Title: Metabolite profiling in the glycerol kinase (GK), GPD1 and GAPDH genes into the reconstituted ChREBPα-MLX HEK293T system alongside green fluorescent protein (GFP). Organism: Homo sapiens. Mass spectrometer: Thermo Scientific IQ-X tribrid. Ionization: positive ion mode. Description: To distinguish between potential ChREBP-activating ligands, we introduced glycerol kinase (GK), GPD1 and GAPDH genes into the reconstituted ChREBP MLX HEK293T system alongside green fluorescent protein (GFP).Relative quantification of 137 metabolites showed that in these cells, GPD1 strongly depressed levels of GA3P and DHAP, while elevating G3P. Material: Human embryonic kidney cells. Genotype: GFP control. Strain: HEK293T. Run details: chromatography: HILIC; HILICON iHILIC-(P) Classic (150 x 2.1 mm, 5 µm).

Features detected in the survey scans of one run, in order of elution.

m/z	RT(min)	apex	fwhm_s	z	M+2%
172.097	3.63	4.1e5	9	1	-
312.131	3.63	2.8e5	15	1	-
421.200	3.63	5.0e4	20	-	-
296.030	3.63	4.4e4	31	-	-
126.091	3.63	3.8e4	15	-	-
220.094	3.67	6.7e4	7	-	-
220.146	3.67	4.9e4	15	-	-
231.139	3.67	4.2e4	9	-	-
83.060	3.70	3.5e5	76	-	-
377.146	3.70	3.3e5	13	1	-
232.136	3.70	1.8e5	10	-	-
86.096	3.70	1.7e5	15	-	-
155.082	3.70	1.5e5	25	-	-
310.202	3.70	9.2e4	28	-	-
264.144	3.70	7.8e4	19	-	-
316.151	3.70	5.9e4	31	-	-
369.214	3.70	5.1e4	17	-	-
123.040	3.70	4.3e4	35	-	-
135.115	3.70	4.2e4	12	-	-
225.196	3.70	4.1e4	20	-	-
157.134	3.70	3.8e4	41	-	-
220.084	3.70	3.5e4	31	-	-
261.121	3.70	3.5e4	44	-	-
86.060	3.72	4.5e5	49	-	-
162.076	3.72	3.1e5	28	1	-
144.066	3.72	1.7e5	36	-	-
209.129	3.72	1.6e5	15	-	-
238.108	3.72	9.0e4	25	-	-
266.139	3.72	7.9e4	20	-	-
245.150	3.72	7.6e4	26	-	-
402.188	3.72	4.0e4	15	-	-
158.081	3.75	1.9e5	23	-	-
192.087	3.75	5.2e4	23	-	-
99.055	3.77	2.0e5	56	-	-
257.113	3.77	1.8e5	13	-	-
171.068	3.77	4.8e4	17	-	-
172.080	3.80	4.9e5	25	-	-
427.036	3.80	9.5e4	7	-	-
295.048	3.80	6.7e4	15	-	-
306.077	3.80	5.7e4	17	-	-
